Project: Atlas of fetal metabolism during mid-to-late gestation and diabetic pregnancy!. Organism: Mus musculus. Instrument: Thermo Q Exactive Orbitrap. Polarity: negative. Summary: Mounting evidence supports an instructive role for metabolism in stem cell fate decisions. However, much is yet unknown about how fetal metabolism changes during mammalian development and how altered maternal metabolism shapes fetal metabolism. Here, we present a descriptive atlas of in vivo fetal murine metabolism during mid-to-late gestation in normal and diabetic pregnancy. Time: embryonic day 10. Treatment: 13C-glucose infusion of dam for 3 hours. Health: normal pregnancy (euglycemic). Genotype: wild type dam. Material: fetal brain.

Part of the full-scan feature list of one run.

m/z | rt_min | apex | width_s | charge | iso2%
238.0051 | 6.60 | 1.2e5 | 13 | - | -
316.9783 | 6.60 | 1.2e5 | 16 | - | -
127.0240 | 6.60 | 1.2e5 | 16 | - | -
161.8402 | 6.60 | 1.1e5 | 16 | - | -
226.0368 | 6.60 | 1.1e5 | 16 | - | -
240.0220 | 6.60 | 1.0e5 | 13 | - | -
132.8658 | 6.60 | 8.9e4 | 56 | - | -
256.0282 | 6.60 | 8.7e4 | 16 | - | -
242.0200 | 6.60 | 8.2e4 | 13 | - | -
166.8309 | 6.60 | 8.0e4 | 28 | - | -
212.0542 | 6.60 | 7.7e4 | 25 | - | -
209.0681 | 6.60 | 6.8e4 | 19 | - | -
328.1122 | 6.60 | 6.3e4 | 13 | - | -
230.0699 | 6.60 | 6.1e4 | 13 | - | -
211.0813 | 6.60 | 6.0e4 | 19 | - | -
219.0346 | 6.60 | 5.5e4 | 22 | - | -
220.0382 | 6.60 | 5.3e4 | 19 | - | -
252.0527 | 6.60 | 4.9e4 | 22 | - | -
134.8628 | 6.60 | 4.8e4 | 44 | - | -
232.0493 | 6.60 | 4.8e4 | 13 | - | -
232.0669 | 6.60 | 4.5e4 | 13 | - | -
234.0462 | 6.60 | 3.8e4 | 13 | - | -
161.0546 | 6.60 | 3.4e4 | 16 | - | -
252.9395 | 6.65 | 2.4e5 | 15 | - | -
138.8733 | 6.65 | 2.2e5 | 12 | - | -
136.8754 | 6.65 | 2.0e5 | 12 | - | -
196.0627 | 6.65 | 1.9e5 | 22 | - | -
329.9199 | 6.65 | 1.8e5 | 15 | - | -
139.9824 | 6.65 | 1.7e5 | 15 | - | -
288.9068 | 6.65 | 1.7e5 | 19 | - | -
294.9911 | 6.65 | 1.6e5 | 19 | - | -
198.9520 | 6.65 | 1.6e5 | 15 | - | -
96.9202 | 6.65 | 1.5e5 | 12 | - | -
132.0645 | 6.65 | 1.5e5 | 12 | - | -
311.9095 | 6.65 | 1.5e5 | 12 | - | -
306.0105 | 6.65 | 1.4e5 | 22 | - | -
205.0730 | 6.65 | 1.4e5 | 12 | - | -
218.9386 | 6.65 | 1.3e5 | 22 | - | -
152.8815 | 6.65 | 1.2e5 | 19 | - | -
150.8844 | 6.65 | 1.1e5 | 19 | - | -
